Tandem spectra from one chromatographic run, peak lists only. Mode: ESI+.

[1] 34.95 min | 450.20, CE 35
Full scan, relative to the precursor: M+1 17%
strong (>30%): 432.215 431.271 324.909 270.953 252.974
medium (5-30%): 438.156 433.126 414.319 399.941 366.291 345.126 288.926 288.229 270.306 269.224 235.125
weak (<5%): 413.326 406.243 360.147 287.161 217.086 149.089

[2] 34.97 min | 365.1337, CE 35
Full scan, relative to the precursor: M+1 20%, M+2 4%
strong (>30%): 347.117 292.113 247.062 229.102
medium (5-30%): 348.217 330.189 329.121 311.207 274.169 271.141 256.058 230.138
weak (<5%): 319.016 312.259 301.278 283.123 270.102 254.136 245.129 205.005 202.182 144.049

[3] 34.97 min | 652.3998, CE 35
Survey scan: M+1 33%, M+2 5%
strong (>30%): 634.325 302.170
medium (5-30%): 643.094 616.430 598.463 552.541 537.087 472.343 184.805
weak (<5%): 609.394 592.528 580.330 563.200 527.050 304.336 243.047

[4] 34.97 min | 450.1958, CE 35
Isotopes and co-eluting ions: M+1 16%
strong (>30%): 432.208 431.272 324.966 270.827 252.764
medium (5-30%): 433.047 414.359 366.332 324.116 289.094 288.350 269.314 234.989
weak (<5%): 441.386 439.301 404.931 396.182 332.277 329.295 287.300 217.168 163.051

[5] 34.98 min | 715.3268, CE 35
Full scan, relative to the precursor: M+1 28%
strong (>30%): 697.235 688.301
medium (5-30%): 706.323 700.768 698.242 696.309 679.426 678.782 673.705 671.531 661.489 655.352 635.526 634.296 611.442 593.276 560.329 553.189 489.691 445.000 379.113 378.314

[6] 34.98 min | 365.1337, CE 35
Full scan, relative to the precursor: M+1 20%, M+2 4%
strong (>30%): 348.101 330.132 293.128 248.120 247.226 230.083
medium (5-30%): 349.210 331.173 292.202 275.187 272.051 270.996 257.096 246.119 231.056 229.130 204.151 145.088
weak (<5%): 320.150 313.210 276.118 256.231

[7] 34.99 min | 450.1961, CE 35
strong (>30%): 432.277 324.883
medium (5-30%): 433.267 431.232 413.376 406.073 383.211 358.717 275.810 239.888 216.860 142.982
weak (<5%): 440.526 437.905 415.688 366.161 335.190 258.953 241.034 197.121 162.946 145.120

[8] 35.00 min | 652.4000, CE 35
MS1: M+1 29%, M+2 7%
strong (>30%): 635.392 617.142 303.348
medium (5-30%): 644.453 643.533 633.569 626.065 609.402 607.524 605.391 599.194 592.861 587.381 562.857 545.430 489.467 473.210 465.472 361.279 319.958 317.919 302.325

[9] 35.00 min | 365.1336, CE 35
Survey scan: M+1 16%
strong (>30%): 348.186 330.192 293.208 248.100 247.053 230.175
medium (5-30%): 349.205 347.219 331.308 329.183 312.259 292.158 275.088 272.122 271.120 257.258 256.165 229.145 204.153 145.025
weak (<5%): 313.223 231.075

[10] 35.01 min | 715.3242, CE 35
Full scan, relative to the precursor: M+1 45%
strong (>30%): 697.939 697.285 688.359
medium (5-30%): 701.429 696.625 691.692 679.229 673.224 669.236 660.314 646.727 631.295 601.489 599.268 590.132 553.079 535.095 534.048 505.382 477.415 339.025 270.892

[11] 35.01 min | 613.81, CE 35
strong (>30%): 596.038 595.147 577.370 529.245 487.974 326.095
medium (5-30%): 571.336 564.013 553.864 541.105 523.807 493.859 487.014 469.224 465.559 452.439 451.148 433.829 415.855 325.199 270.220 223.961

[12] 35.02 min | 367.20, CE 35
strong (>30%): 349.194 249.143 247.049
medium (5-30%): 357.985 350.163 347.191 344.764 343.967 332.323 331.230 323.103 306.130 303.220 293.825 255.886 248.310 231.125 229.039 204.982 204.170 200.989 187.057

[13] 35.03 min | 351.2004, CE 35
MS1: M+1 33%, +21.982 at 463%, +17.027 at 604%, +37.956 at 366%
strong (>30%): 333.116
medium (5-30%): 345.096 334.181 322.885 321.318 314.914 304.905 261.217 260.292 230.115 189.208
weak (<5%): 342.258 322.150 316.049 310.198 306.665 303.292 280.072 268.872 252.148 225.116 176.041

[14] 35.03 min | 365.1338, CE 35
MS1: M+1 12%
strong (>30%): 348.155 330.223 293.162 248.102 247.057 230.132
medium (5-30%): 349.172 347.367 331.201 329.121 312.225 302.134 292.129 284.169 275.176 272.205 257.066 256.065 231.102 229.106 204.150
weak (<5%): 202.237

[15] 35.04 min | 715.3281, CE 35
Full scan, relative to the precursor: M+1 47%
strong (>30%): 697.576 696.817 688.270
medium (5-30%): 702.960 679.129 673.434 671.467 661.386 657.437 634.012 625.549 623.370 567.486 553.181 549.330 547.231 544.690 544.031 535.052 494.770 474.938 365.311

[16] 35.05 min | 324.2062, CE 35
strong (>30%): 268.159
weak (<5%): 306.832 306.028 288.229 278.008 268.774 232.169 212.028

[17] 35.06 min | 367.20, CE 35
strong (>30%): 349.105 204.850 187.093
medium (5-30%): 358.371 350.191 331.132 277.281 249.201 248.031 247.141 229.092 169.070 156.895 151.177
weak (<5%): 357.721 324.905 312.947 294.117 281.338 271.189 232.195 200.963

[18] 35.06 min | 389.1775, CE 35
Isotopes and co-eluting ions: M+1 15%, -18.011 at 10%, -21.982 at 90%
strong (>30%): 227.112
weak (<5%): 380.413 371.252 344.351 299.121 228.215

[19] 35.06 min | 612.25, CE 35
strong (>30%): 594.215 593.244 486.801 324.895
medium (5-30%): 603.893 602.252 595.246 578.220 576.242 558.128 554.833 540.230 527.098 521.281 505.252 450.298 432.320 431.111 334.283 287.199 254.720 252.810

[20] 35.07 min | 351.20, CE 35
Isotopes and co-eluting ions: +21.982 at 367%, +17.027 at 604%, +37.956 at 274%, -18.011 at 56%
strong (>30%): 333.090
medium (5-30%): 342.747 334.028 319.200 315.305 307.002 302.205 290.922 261.748 260.210 252.032 251.303 247.060 225.042 212.155 203.130 187.148 164.794
weak (<5%): 332.091 305.297 242.163 170.132

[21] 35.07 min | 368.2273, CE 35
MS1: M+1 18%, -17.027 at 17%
strong (>30%): 359.854 351.274 333.964 333.094
medium (5-30%): 362.307 357.229 351.917 342.024 332.120 331.094 327.242 324.137 322.831 303.225 295.187 289.227 284.732 279.202 256.136 253.169 207.036 171.966

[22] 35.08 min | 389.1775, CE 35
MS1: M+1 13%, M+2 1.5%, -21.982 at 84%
strong (>30%): 227.080
weak (<5%): 379.857 371.295 329.105 299.041 228.227

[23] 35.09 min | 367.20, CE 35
strong (>30%): 349.043 204.912 187.057
medium (5-30%): 350.254 332.051 331.211 314.039 307.217 294.295 249.032 248.099 247.173 230.155 229.266 204.219
weak (<5%): 357.805 347.032 339.270 295.188 276.346 271.046 151.096

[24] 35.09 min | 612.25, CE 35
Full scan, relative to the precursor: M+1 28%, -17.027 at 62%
strong (>30%): 594.373 593.240 325.116
medium (5-30%): 584.164 576.242 575.416 532.068 531.464 521.116 503.390 487.054 486.299 474.213 450.220 449.367 432.418 402.215 287.358
weak (<5%): 595.445 492.193 478.867 334.282

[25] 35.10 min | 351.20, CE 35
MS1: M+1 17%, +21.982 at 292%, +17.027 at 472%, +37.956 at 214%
strong (>30%): 342.152 333.090
medium (5-30%): 342.929 334.021 323.276 321.361 316.227 315.187 312.118 307.172 281.068 261.263 218.828 207.765 189.183 178.070 170.964
weak (<5%): 336.193 327.129 272.200 269.195 190.021

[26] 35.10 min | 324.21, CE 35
strong (>30%): 268.155
weak (<5%): 306.112 288.006 233.969 232.150 212.153

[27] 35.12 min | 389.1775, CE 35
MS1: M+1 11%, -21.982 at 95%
strong (>30%): 227.137
weak (<5%): 371.246 299.228 228.246

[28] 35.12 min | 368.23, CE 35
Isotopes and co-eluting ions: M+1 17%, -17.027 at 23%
strong (>30%): 350.265 332.961 205.847 170.818 153.017
medium (5-30%): 358.732 351.199 332.317 331.369 314.798 313.248 265.795 204.931 200.051 188.062 187.009 127.017
weak (<5%): 327.140 325.296 308.087 233.950 173.920

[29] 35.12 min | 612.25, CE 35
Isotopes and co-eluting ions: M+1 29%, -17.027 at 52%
strong (>30%): 594.871 594.076 585.341 558.891 486.586 324.871
medium (5-30%): 580.347 576.034 549.013 541.958 533.653 532.791 516.395 505.450 492.191 468.038 450.252 432.704 399.410 365.970 214.897 206.065

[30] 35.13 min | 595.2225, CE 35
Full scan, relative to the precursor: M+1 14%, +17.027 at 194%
strong (>30%): 577.183 576.230 432.280
medium (5-30%): 586.014 581.593 565.505 559.449 558.748 551.264 548.760 547.664 535.021 528.367 433.098 431.244 424.166 423.501 415.243 414.337 378.382 251.990 207.139

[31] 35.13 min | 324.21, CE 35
strong (>30%): 268.165
weak (<5%): 306.179 288.043 212.091

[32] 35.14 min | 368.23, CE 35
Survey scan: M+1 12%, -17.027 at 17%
strong (>30%): 350.241 333.079 332.226 153.097
medium (5-30%): 359.011 351.229 327.399 315.291 310.125 308.141 297.206 295.986 293.162 248.219 205.996 204.848 188.084 186.977 157.031
weak (<5%): 277.092 229.212 151.914

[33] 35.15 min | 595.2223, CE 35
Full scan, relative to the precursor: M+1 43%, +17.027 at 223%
strong (>30%): 585.771 577.270 576.411 559.377 474.665 415.199
medium (5-30%): 586.997 578.532 565.216 553.268 551.513 550.844 542.549 541.392 489.442 451.158 449.131 433.222 432.292 396.063 338.021 270.166

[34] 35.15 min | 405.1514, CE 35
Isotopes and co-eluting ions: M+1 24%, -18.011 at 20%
strong (>30%): 387.183
medium (5-30%): 397.002 388.098 385.015 369.134 359.107 345.078 330.386
weak (<5%): 395.756 377.201 375.019 360.257 331.333 302.997 288.191 285.008 269.229 205.077 188.942 183.157 172.975 168.130

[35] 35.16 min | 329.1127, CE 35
strong (>30%): 312.092 311.096
medium (5-30%): 203.110
weak (<5%): 293.295 283.160 252.897 250.861 231.085 205.093 166.048

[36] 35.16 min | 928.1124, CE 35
strong (>30%): 915.077 912.599 908.639 907.547 905.690 905.012 889.755
medium (5-30%): 911.248 910.336 909.657 903.552 902.760 898.413 896.486 894.127 892.359 891.535 890.602 882.058 879.883 874.914 873.699

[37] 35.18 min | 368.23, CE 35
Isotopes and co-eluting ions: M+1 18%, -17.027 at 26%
strong (>30%): 351.134 350.226 332.965 332.081 205.979 188.003 170.966 152.875
medium (5-30%): 358.981 337.886 324.267 315.122 314.368 312.854 302.105 277.880 277.067 216.150 205.078 204.263 186.965 151.057

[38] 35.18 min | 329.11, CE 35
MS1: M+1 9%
strong (>30%): 312.185 311.071
medium (5-30%): 202.918
weak (<5%): 293.192 283.155 262.949 256.309 252.783 239.223 231.082 205.036 165.994

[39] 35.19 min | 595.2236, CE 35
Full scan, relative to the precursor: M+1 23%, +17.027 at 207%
strong (>30%): 577.342 431.777
medium (5-30%): 586.090 576.297 559.424 551.499 549.253 541.441 528.959 513.306 504.746 490.079 453.757 450.218 433.517 421.070 414.969 408.171 341.957 322.907 300.141 197.232

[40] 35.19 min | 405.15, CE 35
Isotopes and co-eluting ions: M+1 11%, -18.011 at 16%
strong (>30%): 387.369
medium (5-30%): 395.807 388.474 385.244 367.137 333.909 282.287
weak (<5%): 386.263 376.075 344.946 327.117 317.123 310.136 301.993 291.330 285.133 271.173 261.180 258.178 243.308 201.090 185.068

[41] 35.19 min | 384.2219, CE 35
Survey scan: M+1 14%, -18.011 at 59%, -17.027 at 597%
strong (>30%): 366.362
medium (5-30%): 374.988 367.251 342.972 342.272 341.135 340.299 339.389 338.373 325.049 324.235 312.001 306.339 284.177 274.304 223.285 204.978 190.010
weak (<5%): 350.810 272.290 264.178 160.185

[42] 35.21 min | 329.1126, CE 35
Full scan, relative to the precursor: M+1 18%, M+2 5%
strong (>30%): 312.186 311.108
medium (5-30%): 293.164 205.061
weak (<5%): 283.010 252.988 251.068 231.186 202.978 165.873

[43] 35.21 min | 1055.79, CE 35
strong (>30%): 1040.321 1037.615 1035.726 1034.767 1032.456 1028.580 1026.727 1020.356
medium (5-30%): 1040.960 1038.681 1033.099 1031.443 1029.624 1022.878 1018.727 1016.466 1011.936 1010.808 1008.649 1005.636 989.397 985.075

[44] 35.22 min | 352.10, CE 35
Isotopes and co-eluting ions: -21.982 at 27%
strong (>30%): 334.118 316.148
medium (5-30%): 190.090
weak (<5%): 317.199 261.839

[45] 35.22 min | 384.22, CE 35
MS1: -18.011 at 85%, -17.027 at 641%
strong (>30%): 375.162 366.367 204.879
medium (5-30%): 367.349 365.344 349.165 338.274 330.132 325.179 324.265 315.027 312.733 294.362 290.064 273.964 246.025 225.159 187.112
weak (<5%): 356.358 354.361 264.711 259.302

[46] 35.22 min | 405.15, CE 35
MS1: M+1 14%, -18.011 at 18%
strong (>30%): 387.150
medium (5-30%): 388.320 385.183 314.953
weak (<5%): 392.899 376.352 370.170 369.272 345.266 324.243 322.881 320.894 302.219 297.177 295.276 287.931 257.208 255.233 243.097 229.289 204.964 200.923

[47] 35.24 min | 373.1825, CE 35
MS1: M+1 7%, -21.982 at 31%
strong (>30%): 355.255 313.272 283.160 211.162
medium (5-30%): 253.239 201.051 195.140
weak (<5%): 363.883 356.235 348.687 342.790 337.282 328.897 325.051 292.197 284.017 203.096 192.995

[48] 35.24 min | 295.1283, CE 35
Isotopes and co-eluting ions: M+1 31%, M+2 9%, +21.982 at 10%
strong (>30%): 166.008
medium (5-30%): 278.165 276.947 119.982
weak (<5%): 249.024

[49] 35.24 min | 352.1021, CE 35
strong (>30%): 334.092 316.111
medium (5-30%): 317.031 190.080

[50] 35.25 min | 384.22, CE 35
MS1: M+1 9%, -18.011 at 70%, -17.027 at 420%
strong (>30%): 366.228
medium (5-30%): 367.083 355.017 353.265 348.238 340.238 338.140 324.964 322.046 300.356 294.105 285.059 205.120 188.030 187.049 184.015 153.093
weak (<5%): 288.687 230.267 226.251 219.146 138.815

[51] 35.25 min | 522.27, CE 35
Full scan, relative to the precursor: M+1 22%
strong (>30%): 504.270 438.323
medium (5-30%): 486.344 468.285
weak (<5%): 505.506 485.742 474.526 361.676 360.317 357.911 333.194 310.173

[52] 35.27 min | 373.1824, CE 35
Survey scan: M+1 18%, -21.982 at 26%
strong (>30%): 355.241 313.259 283.260 211.156
medium (5-30%): 253.163 201.165 195.002
weak (<5%): 362.870 357.827 356.089 348.788 343.150 337.078 325.283 314.364 284.292 265.311 209.209 203.103

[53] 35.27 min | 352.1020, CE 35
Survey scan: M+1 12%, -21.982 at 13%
strong (>30%): 334.084 316.147
medium (5-30%): 317.126 190.092
weak (<5%): 343.356

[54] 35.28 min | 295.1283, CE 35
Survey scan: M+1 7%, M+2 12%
strong (>30%): 165.988
medium (5-30%): 278.197 277.156 120.017
weak (<5%): 286.165 259.031 249.149 232.169

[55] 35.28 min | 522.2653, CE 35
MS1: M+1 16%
strong (>30%): 504.245 438.220
medium (5-30%): 486.243 468.345
weak (<5%): 505.151 489.763 450.383 387.102 370.291 360.321 342.350

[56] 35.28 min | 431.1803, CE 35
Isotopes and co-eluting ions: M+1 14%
strong (>30%): 413.329 197.118
medium (5-30%): 422.243 414.393 395.280 269.210 268.232 251.072 198.050
weak (<5%): 401.203 377.397 371.260 367.385 341.258 310.745 299.199 291.328 275.060 267.126 235.985 233.193 208.219

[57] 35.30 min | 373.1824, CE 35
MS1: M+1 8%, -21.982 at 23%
strong (>30%): 355.223 313.293 283.156 211.189
medium (5-30%): 253.216 201.074 195.191
weak (<5%): 364.248 356.134 343.184 337.067 203.117 193.101

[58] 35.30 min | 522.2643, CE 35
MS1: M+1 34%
strong (>30%): 504.315 438.270
medium (5-30%): 486.210 468.315 450.320
weak (<5%): 513.369 512.492 454.262 452.007 426.296 404.968 391.316 390.224 360.212 342.141 333.174 268.884 190.231

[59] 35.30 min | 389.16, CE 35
strong (>30%): 227.083
medium (5-30%): 371.184
weak (<5%): 379.744 370.357 329.255 299.278 269.269 228.166

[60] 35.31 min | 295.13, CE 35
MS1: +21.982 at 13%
strong (>30%): 166.011
medium (5-30%): 278.177 277.111 120.080
weak (<5%): 285.749 249.039 234.946 232.021

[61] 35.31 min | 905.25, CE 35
strong (>30%): 892.026 889.637 887.977 887.075 882.911
medium (5-30%): 891.063 885.580 884.448 881.357 880.449 879.591 877.830 876.587 875.606 874.204 870.119 868.777 859.851 851.901
weak (<5%): 872.287

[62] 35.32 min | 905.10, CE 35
strong (>30%): 892.209 889.453 887.156 881.897
medium (5-30%): 890.273 888.015 885.359 882.769 879.752 877.649 876.727 875.316 874.669 872.643 871.132 869.072 864.315 862.224 848.866 847.111

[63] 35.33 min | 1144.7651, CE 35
strong (>30%): 1129.673 1125.368
medium (5-30%): 1132.235 1130.598 1127.908 1127.141 1122.862 1121.164 1114.675
weak (<5%): 1126.037 1124.038 1118.584 1117.703 1113.796 1110.149 1098.955

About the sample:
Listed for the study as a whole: food metagenome, blank sample
Instrument: LTQ-FT (Thermo Fisher Scientific)
This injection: organism: food metagenome; food: Honey
Data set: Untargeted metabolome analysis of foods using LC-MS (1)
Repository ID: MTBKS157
